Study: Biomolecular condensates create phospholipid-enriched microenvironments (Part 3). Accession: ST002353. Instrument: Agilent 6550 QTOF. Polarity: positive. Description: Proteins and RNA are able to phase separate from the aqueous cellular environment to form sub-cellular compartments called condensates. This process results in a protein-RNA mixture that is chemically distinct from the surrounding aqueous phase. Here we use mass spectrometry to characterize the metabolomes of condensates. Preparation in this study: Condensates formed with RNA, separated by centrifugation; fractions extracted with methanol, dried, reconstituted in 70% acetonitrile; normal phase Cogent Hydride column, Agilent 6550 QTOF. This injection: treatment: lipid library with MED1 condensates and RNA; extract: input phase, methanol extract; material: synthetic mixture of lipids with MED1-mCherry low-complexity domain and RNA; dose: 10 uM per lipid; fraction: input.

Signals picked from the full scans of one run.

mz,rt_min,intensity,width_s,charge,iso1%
816.641,1.80,4.6e4,5,-,-
722.506,1.80,3.9e4,4,-,-
551.504,1.80,2.1e4,18,-,-
135.117,1.80,1.9e4,16,-,-
273.171,1.80,1.5e4,6,-,-
251.132,1.83,1.0e4,14,-,-
250.131,1.85,2.5e4,17,-,-
279.231,1.85,1.4e4,42,-,-
788.608,1.85,1.3e4,4,-,-
616.464,1.87,2.1e4,9,-,-
173.085,1.87,1.3e4,48,-,-
265.148,1.87,1.0e4,7,-,-
320.165,1.87,9.4e3,14,-,-
329.097,1.88,3.0e4,19,-,-
292.117,1.88,2.4e4,20,-,-
860.666,1.88,2.1e4,12,-,-
85.051,1.88,1.9e4,16,-,-
688.520,1.88,1.5e4,9,-,-
223.131,1.88,1.1e4,10,-,-
172.073,1.88,1.0e4,4,-,-
187.072,1.90,3.6e4,21,-,-
262.169,1.90,3.5e4,15,-,-
89.035,1.90,2.6e4,20,-,-
159.077,1.90,2.5e4,20,-,-
199.097,1.90,1.5e4,25,-,-
241.145,1.90,1.3e4,18,-,-
766.530,1.90,1.2e4,6,-,-
235.169,1.90,1.1e4,16,-,-
385.332,1.90,9.9e3,40,-,-
141.091,1.90,9.6e3,9,-,-
200.166,1.90,9.6e3,10,-,-
118.087,1.90,9.4e3,12,-,-
492.316,1.90,8.3e3,5,-,-
321.131,1.92,4.0e4,19,-,-
272.187,1.92,3.2e4,19,-,-
223.206,1.92,2.7e4,33,-,-
129.066,1.92,2.3e4,22,-,-
279.160,1.92,2.3e4,21,-,-
253.216,1.92,1.9e4,20,-,-
236.165,1.92,1.8e4,27,-,-
370.258,1.92,1.7e4,60,-,-
278.176,1.92,1.7e4,11,-,-
371.076,1.92,1.7e4,12,-,-
285.132,1.92,1.6e4,53,-,-
291.181,1.92,1.2e4,17,-,-
313.140,1.92,1.2e4,27,-,-
335.229,1.92,1.1e4,11,-,-
191.107,1.92,1.1e4,9,-,-
256.195,1.92,1.0e4,7,-,-
143.081,1.92,1.0e4,12,-,-
193.158,1.92,1.0e4,8,-,-
127.076,1.92,9.9e3,11,-,-
288.217,1.92,9.6e3,28,-,-
308.122,1.92,9.6e3,14,-,-
192.071,1.92,9.2e3,5,-,-
256.232,1.92,8.9e3,6,-,-
241.109,1.92,8.2e3,8,-,-
775.593,1.93,1.2e4,39,-,-
433.242,1.93,9.6e3,9,-,-
922.010,1.93,8.7e3,41,-,-
149.024,1.95,3.8e4,15,-,-
269.248,1.95,3.3e4,12,-,-
208.098,1.95,3.2e4,9,-,-
131.082,1.95,3.2e4,19,-,-
255.233,1.95,3.1e4,15,-,-
297.243,1.95,3.0e4,19,-,-
227.200,1.95,2.9e4,16,-,-
195.138,1.95,2.9e4,31,-,-
297.279,1.95,2.8e4,14,-,-
285.207,1.95,2.6e4,18,-,-
371.315,1.95,2.5e4,33,-,-
299.258,1.95,2.5e4,49,-,-
285.244,1.95,2.4e4,13,-,-
271.227,1.95,2.3e4,33,-,-
313.238,1.95,2.3e4,29,-,-
283.264,1.95,2.3e4,16,-,-
311.257,1.95,2.2e4,15,-,-
267.196,1.95,2.2e4,36,-,-
307.300,1.95,2.2e4,13,-,-
291.265,1.95,2.2e4,12,-,-
327.290,1.95,2.0e4,15,-,-
211.134,1.95,1.9e4,28,-,-
263.234,1.95,1.8e4,11,-,-
168.103,1.95,1.8e4,18,-,-
272.223,1.95,1.8e4,16,-,-
311.296,1.95,1.8e4,6,-,-
299.223,1.95,1.7e4,16,-,-
246.171,1.95,1.7e4,16,-,-
239.128,1.95,1.7e4,28,-,-
199.133,1.95,1.6e4,36,-,-
327.256,1.95,1.6e4,14,-,-
273.176,1.95,1.6e4,7,-,-
203.107,1.95,1.6e4,10,-,-
265.181,1.95,1.6e4,11,-,-
234.140,1.95,1.6e4,7,-,-
330.266,1.95,1.5e4,16,-,-
325.310,1.95,1.5e4,26,-,-
301.239,1.95,1.5e4,10,-,-
137.096,1.95,1.5e4,16,-,-
343.287,1.95,1.5e4,13,-,-
161.096,1.95,1.4e4,10,-,-
232.155,1.95,1.4e4,9,-,-
199.170,1.95,1.4e4,12,-,-
197.118,1.95,1.4e4,14,-,-
322.317,1.95,1.3e4,10,-,-
253.180,1.95,1.3e4,13,-,-
181.049,1.95,1.3e4,16,-,-
193.143,1.95,1.3e4,8,-,-
243.199,1.95,1.3e4,8,-,-
329.272,1.95,1.2e4,10,-,-
273.207,1.95,1.2e4,6,-,-
338.232,1.95,1.2e4,30,-,-
193.123,1.95,1.2e4,12,-,-
372.316,1.95,1.2e4,11,-,-
344.283,1.95,1.2e4,7,-,-
225.185,1.95,1.2e4,12,-,-
254.141,1.95,1.2e4,8,-,-
257.101,1.95,1.2e4,8,-,-
281.175,1.95,1.2e4,13,-,-
342.304,1.95,1.2e4,9,-,-
363.360,1.95,1.1e4,39,-,-
629.152,1.95,1.1e4,8,-,-
209.188,1.95,1.1e4,11,-,-
261.240,1.95,1.1e4,33,-,-
250.182,1.95,1.1e4,8,-,-
301.208,1.95,1.1e4,9,-,-
283.190,1.95,1.0e4,9,-,-
119.086,1.95,1.0e4,9,-,-
369.302,1.95,1.0e4,7,-,-
322.296,1.95,1.0e4,6,-,-
348.164,1.95,9.9e3,12,-,-
270.172,1.95,9.8e3,9,-,-
181.087,1.95,9.8e3,8,-,-
200.129,1.95,9.8e3,25,-,-
219.175,1.95,9.6e3,6,-,-
207.138,1.95,9.5e3,6,-,-
645.126,1.95,9.4e3,6,-,-
151.109,1.95,8.7e3,34,-,-
256.086,1.97,4.4e4,6,-,-
225.149,1.97,3.9e4,13,-,-
219.138,1.97,3.7e4,17,-,-
269.212,1.97,3.6e4,16,-,-
353.233,1.97,3.4e4,15,-,-
255.194,1.97,3.3e4,33,-,-
241.217,1.97,3.3e4,11,-,-
241.183,1.97,3.0e4,12,-,-
335.330,1.97,2.9e4,13,-,-
207.066,1.97,2.8e4,14,-,-
391.285,1.97,2.7e4,17,1,37
230.175,1.97,2.5e4,12,-,-
283.227,1.97,2.4e4,17,-,-
149.060,1.97,2.2e4,31,-,-
213.150,1.97,2.2e4,16,-,-
236.129,1.97,2.2e4,17,-,-
213.186,1.97,2.2e4,15,-,-
271.192,1.97,2.1e4,18,-,-
276.148,1.97,2.1e4,29,-,-
325.274,1.97,1.9e4,14,-,-
111.044,1.97,1.9e4,47,-,-
243.160,1.97,1.9e4,16,-,-
229.144,1.97,1.8e4,28,-,-
181.123,1.97,1.8e4,20,-,-
308.201,1.97,1.8e4,14,-,-
196.170,1.97,1.7e4,8,-,-
259.156,1.97,1.6e4,14,-,-
352.230,1.97,1.6e4,17,-,-
284.295,1.97,1.6e4,23,-,-
277.251,1.97,1.6e4,10,-,-
307.201,1.97,1.6e4,40,-,-
287.223,1.97,1.5e4,27,-,-
252.144,1.97,1.5e4,8,-,-
267.230,1.97,1.5e4,12,-,-
163.076,1.97,1.4e4,10,-,-
210.118,1.97,1.4e4,9,-,-
266.176,1.97,1.4e4,10,-,-
286.241,1.97,1.4e4,12,-,-
258.209,1.97,1.4e4,10,-,-
182.082,1.97,1.3e4,7,-,-
300.257,1.97,1.3e4,10,-,-
349.347,1.97,1.3e4,11,-,-
328.288,1.97,1.3e4,8,-,-
242.178,1.97,1.2e4,19,-,-
281.210,1.97,1.2e4,11,-,-
239.200,1.97,1.2e4,11,-,-
230.142,1.97,1.2e4,7,-,-
302.237,1.97,1.2e4,10,-,-
256.264,1.97,1.2e4,9,-,-
370.334,1.97,1.2e4,18,-,-
327.085,1.97,1.1e4,6,-,-
205.086,1.97,1.1e4,22,-,-
171.103,1.97,1.1e4,13,-,-
288.213,1.97,1.1e4,13,-,-
253.144,1.97,1.1e4,22,-,-
346.260,1.97,1.1e4,7,-,-
216.160,1.97,1.1e4,8,-,-
265.215,1.97,1.1e4,12,-,-
201.108,1.97,1.0e4,38,-,-
356.318,1.97,1.0e4,9,-,-
308.292,1.97,9.9e3,9,-,-
318.227,1.97,9.9e3,9,-,-
254.214,1.97,9.7e3,8,-,-
216.125,1.97,9.7e3,8,-,-
279.197,1.97,9.5e3,8,-,-
283.155,1.97,8.9e3,11,-,-
397.368,1.97,8.4e3,8,-,-
411.380,1.97,8.2e3,31,-,-
269.208,1.98,3.8e4,26,1,23
225.144,1.98,3.6e4,14,-,-
353.230,1.98,3.3e4,31,-,-
255.189,1.98,3.2e4,13,-,-
209.150,1.98,3.1e4,10,-,-
326.199,1.98,3.1e4,35,1,28
299.253,1.98,2.8e4,16,-,-
313.271,1.98,2.7e4,49,-,-
213.145,1.98,2.5e4,21,-,-
297.275,1.98,2.5e4,27,-,-
285.202,1.98,2.4e4,11,-,-
283.260,1.98,2.3e4,31,-,-
267.190,1.98,2.1e4,21,-,-
149.056,1.98,2.1e4,23,-,-
327.286,1.98,2.1e4,33,-,-
342.222,1.98,2.1e4,31,-,-
229.139,1.98,2.0e4,23,-,-
243.155,1.98,1.9e4,20,-,-
95.081,1.98,1.9e4,14,-,-
172.093,1.98,1.9e4,14,-,-
311.291,1.98,1.9e4,27,-,-
236.124,1.98,1.9e4,16,-,-
167.103,1.98,1.8e4,26,-,-
307.195,1.98,1.7e4,14,-,-
339.287,1.98,1.7e4,35,-,-
255.119,1.98,1.7e4,11,-,-
227.123,1.98,1.7e4,10,-,-
265.176,1.98,1.7e4,18,-,-
332.176,1.98,1.7e4,14,-,-
165.086,1.98,1.6e4,14,-,-
258.204,1.98,1.6e4,19,-,-
281.244,1.98,1.6e4,23,-,-
277.246,1.98,1.5e4,22,-,-
121.046,1.98,1.5e4,11,-,-
195.097,1.98,1.4e4,13,-,-
376.203,1.98,1.4e4,12,-,-
279.226,1.98,1.4e4,16,-,-
121.058,1.98,1.4e4,14,-,-
211.165,1.98,1.3e4,13,-,-
314.268,1.98,1.3e4,26,-,-
253.175,1.98,1.3e4,23,-,-
111.076,1.98,1.3e4,11,-,-
300.254,1.98,1.3e4,30,-,-
193.117,1.98,1.3e4,13,-,-
197.149,1.98,1.3e4,16,-,-
275.157,1.98,1.3e4,14,-,-
302.231,1.98,1.3e4,10,-,-
353.302,1.98,1.2e4,33,-,-
265.211,1.98,1.2e4,28,-,-
249.217,1.98,1.2e4,13,-,-
241.140,1.98,1.2e4,16,-,-
239.195,1.98,1.2e4,14,-,-
370.330,1.98,1.2e4,25,-,-
182.076,1.98,1.2e4,10,-,-
302.193,1.98,1.2e4,14,-,-
123.041,1.98,1.1e4,26,-,-
155.065,1.98,1.1e4,10,-,-
367.317,1.98,1.1e4,33,-,-
281.205,1.98,1.1e4,23,-,-
386.323,1.98,1.1e4,17,-,-
171.098,1.98,1.1e4,18,-,-
256.188,1.98,1.1e4,11,-,-
291.174,1.98,1.1e4,11,-,-
328.284,1.98,1.1e4,24,-,-
353.338,1.98,1.1e4,35,-,-
385.327,1.98,1.1e4,11,-,-
218.136,1.98,1.0e4,26,-,-
298.196,1.98,9.9e3,11,-,-
270.167,1.98,9.6e3,19,-,-
392.284,1.98,9.4e3,25,-,-
240.192,1.98,9.2e3,14,-,-
374.288,1.98,9.1e3,26,-,-
397.364,1.98,8.9e3,12,-,-
384.347,1.98,8.9e3,35,-,-
348.160,1.98,8.8e3,8,-,-
149.090,1.98,8.7e3,10,-,-
318.221,1.98,8.7e3,10,-,-
151.106,1.98,8.5e3,11,-,-
145.093,1.98,8.3e3,16,-,-
400.341,1.98,8.2e3,11,-,-
185.149,1.98,8.1e3,14,-,-
398.363,1.98,6.8e3,24,-,-
354.230,2.00,3.8e4,12,-,-
165.055,2.00,3.7e4,14,-,-
342.193,2.00,2.6e4,10,-,-
341.270,2.00,1.6e4,38,-,-
249.185,2.00,1.6e4,13,-,-
171.139,2.00,1.5e4,16,-,-
213.112,2.00,1.4e4,28,-,-
264.196,2.00,1.2e4,15,-,-
219.102,2.00,1.2e4,29,-,-
153.057,2.00,9.9e3,7,-,-
344.207,2.00,9.4e3,28,-,-
281.139,2.00,9.3e3,23,-,-
583.413,2.00,8.2e3,37,-,-
167.071,2.00,8.2e3,19,-,-
397.333,2.00,8.1e3,7,-,-
306.200,2.00,7.0e3,13,-,-
165.050,2.02,3.9e4,14,-,-
227.160,2.02,3.8e4,24,-,-
207.061,2.02,2.7e4,23,-,-
371.312,2.02,2.6e4,33,-,-
283.223,2.02,2.5e4,37,-,-
368.253,2.02,2.5e4,33,-,-
311.254,2.02,2.4e4,35,-,-
342.188,2.02,2.4e4,8,-,-
271.186,2.02,2.2e4,10,-,-
341.194,2.02,2.1e4,35,-,-
746.561,2.02,2.1e4,18,1,44
132.061,2.02,2.1e4,14,-,-
361.217,2.02,2.1e4,10,-,-
325.271,2.02,2.0e4,33,-,-
370.255,2.02,1.9e4,21,-,-
97.060,2.02,1.7e4,13,-,-
327.249,2.02,1.7e4,13,-,-
253.212,2.02,1.6e4,32,-,-
352.229,2.02,1.6e4,30,-,-
153.087,2.02,1.6e4,13,-,-
197.112,2.02,1.5e4,10,-,-
249.180,2.02,1.5e4,11,-,-
89.067,2.02,1.4e4,23,-,-
473.263,2.02,1.4e4,30,-,-
179.102,2.02,1.3e4,13,-,-
369.334,2.02,1.3e4,32,-,-
235.126,2.02,1.3e4,13,-,-
254.136,2.02,1.2e4,11,-,-
385.295,2.02,1.2e4,11,-,-
283.186,2.02,1.1e4,33,-,-
281.169,2.02,1.1e4,13,-,-
141.086,2.02,1.1e4,11,-,-
344.279,2.02,1.1e4,35,-,-
153.122,2.02,1.1e4,13,-,-
283.112,2.02,1.0e4,11,-,-
250.177,2.02,9.8e3,16,-,-
318.152,2.02,9.7e3,15,-,-
119.082,2.02,9.5e3,20,-,-
433.239,2.02,9.3e3,14,-,-
181.081,2.02,9.3e3,14,-,-
297.201,2.02,8.4e3,11,-,-
300.216,2.02,8.1e3,27,-,-
307.257,2.02,8.0e3,16,-,-
302.148,2.02,7.7e3,5,-,-
167.068,2.02,7.2e3,7,-,-
314.233,2.02,6.9e3,8,-,-
264.145,2.03,3.1e4,21,-,-
301.139,2.03,2.2e4,15,-,-
309.168,2.03,2.2e4,35,-,-
186.108,2.03,1.8e4,14,-,-
361.222,2.03,1.8e4,34,-,-
250.128,2.03,1.6e4,11,-,-
223.165,2.03,1.6e4,33,-,-
355.284,2.03,1.4e4,32,-,-
314.272,2.03,1.4e4,27,-,-
163.071,2.03,1.4e4,20,-,-
265.053,2.03,1.1e4,16,-,-
369.299,2.03,1.0e4,32,-,-
198.181,2.03,9.9e3,14,-,-
125.093,2.03,9.5e3,29,-,-
402.122,2.03,9.3e3,10,-,-
302.196,2.03,9.1e3,23,-,-
417.151,2.03,8.3e3,6,-,-
276.190,2.05,3.8e4,13,-,-
264.140,2.05,3.1e4,17,-,-
317.054,2.05,2.8e4,21,-,-
312.207,2.05,2.7e4,11,-,-
301.135,2.05,2.5e4,8,-,-
89.030,2.05,2.3e4,14,-,-
383.976,2.05,1.8e4,11,-,-
285.127,2.05,1.8e4,11,-,-
416.213,2.05,1.7e4,35,-,-
177.086,2.05,1.6e4,38,-,-
341.266,2.05,1.4e4,27,-,-
329.266,2.05,1.2e4,11,-,-
935.643,2.05,1.2e4,41,-,-
314.095,2.05,1.1e4,38,-,-
248.146,2.05,1.1e4,11,-,-
127.072,2.05,1.1e4,20,-,-
261.075,2.05,1.0e4,15,-,-
308.276,2.05,1.0e4,11,-,-
356.316,2.05,1.0e4,32,-,-
634.451,2.05,9.8e3,19,-,-
171.061,2.05,9.7e3,11,-,-
706.451,2.05,9.7e3,38,-,-
329.228,2.05,9.5e3,15,-,-
399.340,2.05,8.5e3,16,-,-
241.104,2.05,8.4e3,11,-,-
233.185,2.05,8.0e3,14,-,-
137.055,2.05,7.9e3,10,-,-
225.073,2.05,6.7e3,17,-,-
414.358,2.05,6.5e3,11,-,-
135.112,2.07,1.6e4,14,-,-
328.206,2.07,1.5e4,16,-,-
585.429,2.07,1.4e4,42,1,51
185.074,2.07,1.3e4,8,-,-
